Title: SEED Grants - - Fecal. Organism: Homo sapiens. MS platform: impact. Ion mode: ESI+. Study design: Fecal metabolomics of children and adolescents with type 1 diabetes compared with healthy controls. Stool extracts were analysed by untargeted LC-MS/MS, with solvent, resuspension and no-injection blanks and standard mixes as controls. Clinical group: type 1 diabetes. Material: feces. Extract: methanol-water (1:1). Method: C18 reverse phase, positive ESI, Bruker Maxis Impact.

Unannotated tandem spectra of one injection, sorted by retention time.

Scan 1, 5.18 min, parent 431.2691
[105.031,0.01]
[109.099,0.01]
[125.093,0.02]
[133.099,0.01]
[157.098,0.01]
[227.125,0.02]
[245.064,0.01]
[245.135,0.02]
[247.082,0.01]
[335.178,0.02]
[355.259,0.06]
[356.261,0.02]
[357.264,0.02]
[387.199,0.02]
[411.216,0.02]
[429.225,0.04]
[429.254,0.04]
[431.268,1.00]

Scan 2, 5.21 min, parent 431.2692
[95.083,0.01]
[107.083,0.02]
[119.084,0.01]
[125.095,0.02]
[189.110,0.02]
[227.125,0.01]
[245.068,0.02]
[245.135,0.02]
[247.082,0.01]
[263.076,0.02]
[335.171,0.02]
[355.257,0.06]
[356.265,0.02]
[387.162,0.01]
[411.212,0.02]
[429.225,0.04]
[429.272,0.05]
[431.268,1.00]

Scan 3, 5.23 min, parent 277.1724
[93.068,0.04]
[97.063,0.04]
[105.067,0.04]
[107.084,0.10]
[119.084,0.07]
[121.100,0.05]
[135.115,0.06]
[153.017,0.04]
[185.043,0.04]
[215.020,0.05]
[217.070,0.05]
[231.016,0.04]
[234.948,0.26]
[243.049,0.04]
[257.260,0.05]
[275.155,0.05]
[275.274,0.15]
[277.173,1.00]

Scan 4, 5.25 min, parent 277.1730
[105.033,0.04]
[106.082,0.02]
[109.099,0.03]
[121.098,0.03]
[133.098,0.03]
[135.115,0.03]
[145.099,0.03]
[149.130,0.02]
[215.019,0.03]
[215.057,0.03]
[217.070,0.02]
[234.948,0.11]
[235.950,0.02]
[245.068,0.04]
[252.960,0.06]
[274.265,0.02]
[275.274,0.11]
[277.172,1.00]

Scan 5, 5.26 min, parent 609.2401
[143.084,0.15]
[227.140,0.25]
[261.105,0.09]
[267.151,0.05]
[309.141,0.07]
[337.100,0.13]
[369.161,0.11]
[387.163,0.10]
[429.182,0.16]
[430.187,0.05]
[489.200,0.28]
[490.203,0.11]
[549.221,0.69]
[550.224,0.23]
[606.382,0.06]
[607.322,0.09]
[607.370,0.07]
[609.240,1.00]

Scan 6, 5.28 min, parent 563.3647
[125.094,0.01]
[165.089,0.01]
[180.100,0.01]
[189.110,0.01]
[227.124,0.02]
[245.133,0.01]
[261.105,0.02]
[323.178,0.02]
[337.101,0.01]
[349.197,0.01]
[351.175,0.01]
[415.229,0.01]
[445.245,0.01]
[447.262,0.01]
[560.316,0.01]
[561.332,0.10]
[563.364,1.00]

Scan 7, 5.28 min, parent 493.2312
[123.117,0.01]
[125.093,0.01]
[180.099,0.03]
[227.126,0.02]
[233.075,0.02]
[245.137,0.01]
[249.106,0.04]
[251.120,0.01]
[263.075,0.02]
[267.155,0.01]
[271.079,0.01]
[305.137,0.02]
[389.207,0.01]
[490.279,0.02]
[490.334,0.02]
[491.254,0.08]
[491.288,0.11]
[493.232,1.00]

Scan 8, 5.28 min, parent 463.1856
[125.092,0.01]
[180.100,0.02]
[227.124,0.02]
[233.075,0.05]
[241.069,0.01]
[243.078,0.01]
[245.075,0.01]
[245.135,0.01]
[261.107,0.03]
[271.114,0.01]
[347.104,0.13]
[348.107,0.03]
[443.267,0.01]
[460.267,0.01]
[461.206,0.03]
[461.243,0.06]
[461.281,0.07]
[463.185,1.00]

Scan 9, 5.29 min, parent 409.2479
[114.065,0.04]
[145.099,0.05]
[180.099,0.05]
[245.066,0.11]
[263.076,0.08]
[269.131,0.06]
[301.091,0.04]
[351.178,0.04]
[365.157,0.05]
[367.171,0.04]
[369.182,0.04]
[383.167,0.05]
[387.163,0.09]
[389.219,0.04]
[406.221,0.04]
[407.231,0.45]
[407.281,0.04]
[409.248,1.00]

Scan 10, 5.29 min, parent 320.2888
[79.053,0.01]
[80.048,0.14]
[97.100,0.01]
[105.031,0.02]
[145.094,0.01]
[165.087,0.01]
[178.997,0.01]
[180.098,0.02]
[181.101,0.01]
[197.011,0.02]
[215.019,0.04]
[217.070,0.01]
[224.050,0.01]
[245.065,0.01]
[261.102,0.02]
[263.077,0.01]
[305.253,0.01]
[320.290,1.00]

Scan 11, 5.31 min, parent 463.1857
[133.096,0.01]
[180.098,0.02]
[227.122,0.01]
[233.075,0.04]
[245.135,0.01]
[249.101,0.01]
[255.152,0.01]
[261.103,0.02]
[263.079,0.01]
[341.151,0.01]
[347.105,0.16]
[348.108,0.04]
[349.110,0.01]
[365.133,0.01]
[460.245,0.01]
[460.330,0.01]
[461.244,0.05]
[463.186,1.00]

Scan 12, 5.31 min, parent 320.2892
[80.048,0.15]
[81.053,0.01]
[83.083,0.01]
[97.100,0.01]
[165.091,0.01]
[178.998,0.01]
[180.101,0.03]
[181.099,0.01]
[197.011,0.01]
[215.019,0.02]
[242.064,0.01]
[243.066,0.01]
[245.066,0.01]
[247.080,0.01]
[261.103,0.01]
[305.246,0.01]
[318.240,0.01]
[320.289,1.00]

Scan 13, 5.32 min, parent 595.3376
[124.073,0.04]
[180.099,1.00]
[181.102,0.13]
[303.165,0.39]
[304.169,0.08]
[305.179,0.03]
[343.160,0.03]
[344.167,0.02]
[345.175,0.03]
[468.240,0.02]
[470.257,0.06]
[593.323,0.02]
[595.334,0.02]

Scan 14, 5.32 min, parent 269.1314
[81.069,0.06]
[93.070,0.11]
[95.047,0.05]
[105.031,0.10]
[105.066,0.07]
[121.099,0.09]
[125.059,0.06]
[131.000,0.06]
[135.080,0.05]
[135.113,0.06]
[149.058,0.07]
[171.031,0.07]
[179.001,0.06]
[197.009,0.10]
[197.099,0.05]
[215.018,0.11]
[249.140,0.18]
[267.153,1.00]

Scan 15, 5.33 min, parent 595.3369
[124.074,0.03]
[180.099,1.00]
[181.103,0.11]
[303.165,0.31]
[304.168,0.06]
[305.180,0.05]
[343.159,0.02]
[470.257,0.04]

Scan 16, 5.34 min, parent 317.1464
[80.048,0.10]
[105.032,0.43]
[106.034,0.04]
[120.081,0.05]
[121.086,0.06]
[124.073,0.05]
[138.088,0.05]
[149.057,1.00]
[150.061,0.07]
[180.099,0.69]
[181.103,0.08]
[204.031,0.03]
[206.047,0.08]
[222.040,0.09]
[224.055,0.17]
[240.050,0.20]
[242.066,0.23]
[258.060,0.05]

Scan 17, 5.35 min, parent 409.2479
[107.084,0.02]
[180.100,0.05]
[233.074,0.02]
[242.068,0.02]
[247.082,0.03]
[249.139,0.02]
[269.132,0.04]
[283.149,0.02]
[285.097,0.02]
[291.131,0.02]
[333.165,0.02]
[365.159,0.02]
[367.172,0.02]
[381.159,0.02]
[389.211,0.02]
[407.230,0.19]
[407.276,0.02]
[409.249,1.00]

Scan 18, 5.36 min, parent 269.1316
[93.068,0.10]
[95.085,0.15]
[105.032,0.20]
[119.082,0.08]
[121.099,0.09]
[126.967,0.09]
[128.984,0.15]
[149.054,0.14]
[183.027,0.08]
[197.009,0.08]
[203.058,0.09]
[215.017,0.14]
[219.052,0.15]
[237.058,0.11]
[247.076,0.12]
[249.138,0.20]
[267.151,1.00]
[269.131,0.43]

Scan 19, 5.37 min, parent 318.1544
[80.048,0.15]
[105.032,0.09]
[120.079,0.08]
[121.087,0.07]
[124.075,0.05]
[138.088,0.10]
[149.057,0.17]
[150.061,0.12]
[176.994,0.10]
[180.099,1.00]
[181.103,0.13]
[206.045,0.12]
[222.040,0.07]
[224.056,0.32]
[240.052,0.15]
[242.066,0.43]
[243.070,0.06]
[258.060,0.05]

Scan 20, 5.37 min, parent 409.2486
[81.070,0.02]
[125.094,0.03]
[165.087,0.02]
[180.098,0.05]
[229.074,0.02]
[247.083,0.05]
[269.132,0.04]
[283.148,0.02]
[321.121,0.02]
[333.165,0.02]
[353.193,0.04]
[365.158,0.02]
[367.163,0.02]
[371.202,0.03]
[389.218,0.02]
[406.224,0.02]
[407.232,0.18]
[409.248,1.00]

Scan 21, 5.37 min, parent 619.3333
[148.070,0.13]
[180.099,0.15]
[202.081,0.58]
[203.084,0.07]
[313.148,0.07]
[315.163,1.00]
[316.166,0.21]
[327.162,0.35]
[328.166,0.08]
[367.151,0.05]
[389.215,0.08]
[393.964,0.05]
[455.980,0.05]
[477.980,0.10]
[539.995,0.19]
[558.007,0.08]
[617.317,0.06]
[619.336,0.33]

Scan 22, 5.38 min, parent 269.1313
[105.034,0.08]
[109.101,0.08]
[128.983,0.08]
[131.036,0.07]
[146.994,0.11]
[149.050,0.08]
[173.098,0.08]
[190.984,0.09]
[197.008,0.13]
[201.042,0.10]
[215.019,0.19]
[219.050,0.23]
[221.071,0.10]
[227.053,0.09]
[237.061,0.21]
[249.143,0.24]
[267.152,1.00]
[269.132,0.41]

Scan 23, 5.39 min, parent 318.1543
[80.049,0.18]
[105.031,0.12]
[106.035,0.04]
[120.078,0.06]
[138.090,0.09]
[149.057,0.16]
[150.061,0.09]
[158.984,0.05]
[176.994,0.06]
[180.099,1.00]
[181.102,0.08]
[201.044,0.04]
[206.044,0.23]
[215.020,0.04]
[224.055,0.30]
[240.051,0.05]
[242.066,0.53]
[247.078,0.04]

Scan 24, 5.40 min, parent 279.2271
[79.054,0.10]
[81.067,0.18]
[93.068,0.16]
[95.084,0.22]
[105.069,0.11]
[107.083,0.10]
[109.101,0.11]
[121.101,0.08]
[131.083,0.13]
[135.114,0.12]
[145.099,0.14]
[147.115,0.13]
[149.131,0.08]
[169.068,0.08]
[215.017,0.10]
[219.050,0.08]
[224.121,0.40]
[277.173,1.00]

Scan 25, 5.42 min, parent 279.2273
[81.068,0.15]
[91.052,0.07]
[93.067,0.11]
[95.084,0.17]
[105.068,0.08]
[107.084,0.08]
[109.099,0.07]
[119.084,0.09]
[121.098,0.06]
[131.083,0.09]
[135.114,0.06]
[169.069,0.07]
[173.130,0.07]
[202.127,0.06]
[215.116,0.07]
[224.122,0.22]
[233.128,0.07]
[277.173,1.00]

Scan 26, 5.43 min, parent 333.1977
[105.032,0.37]
[126.970,0.18]
[131.037,0.16]
[144.978,0.19]
[147.031,0.22]
[149.056,1.00]
[162.988,0.17]
[167.058,0.33]
[183.031,0.23]
[201.040,0.29]
[207.051,0.30]
[215.017,0.20]
[219.050,0.88]
[237.062,0.63]
[247.082,0.18]
[317.203,0.17]
[331.183,0.45]
[333.197,0.91]

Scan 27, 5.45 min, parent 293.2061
[93.068,0.07]
[95.048,0.13]
[95.084,0.06]
[105.069,0.07]
[107.047,0.18]
[107.082,0.07]
[121.063,0.06]
[131.081,0.07]
[133.098,0.08]
[149.094,0.17]
[151.110,0.08]
[154.120,0.12]
[159.115,0.07]
[197.007,0.09]
[215.019,0.07]
[224.197,1.00]
[225.201,0.17]
[234.217,0.08]

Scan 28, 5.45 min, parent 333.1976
[81.068,0.12]
[91.052,0.12]
[93.066,0.16]
[105.033,0.36]
[107.084,0.19]
[109.099,0.23]
[121.099,0.12]
[149.057,1.00]
[149.095,0.12]
[201.041,0.11]
[215.014,0.12]
[219.050,0.18]
[229.072,0.15]
[237.059,0.18]
[247.083,0.19]
[279.225,0.13]
[331.184,0.27]
[333.195,0.69]

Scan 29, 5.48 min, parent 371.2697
[81.067,0.05]
[95.083,0.05]
[107.084,0.05]
[109.099,0.12]
[119.084,0.04]
[145.101,0.04]
[149.057,0.10]
[155.107,0.04]
[229.071,0.07]
[229.139,0.17]
[233.063,0.04]
[247.081,0.10]
[277.211,0.08]
[335.180,0.07]
[353.193,0.17]
[354.199,0.04]
[369.256,0.13]
[371.271,1.00]

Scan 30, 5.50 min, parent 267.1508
[81.067,0.05]
[91.052,0.04]
[93.068,0.04]
[95.082,0.05]
[105.033,0.04]
[107.083,0.09]
[119.082,0.05]
[133.061,0.10]
[135.115,0.05]
[137.094,0.04]
[159.113,0.05]
[199.058,0.05]
[215.019,0.08]
[217.071,0.04]
[227.091,0.04]
[249.141,0.24]
[265.141,0.05]
[267.152,1.00]
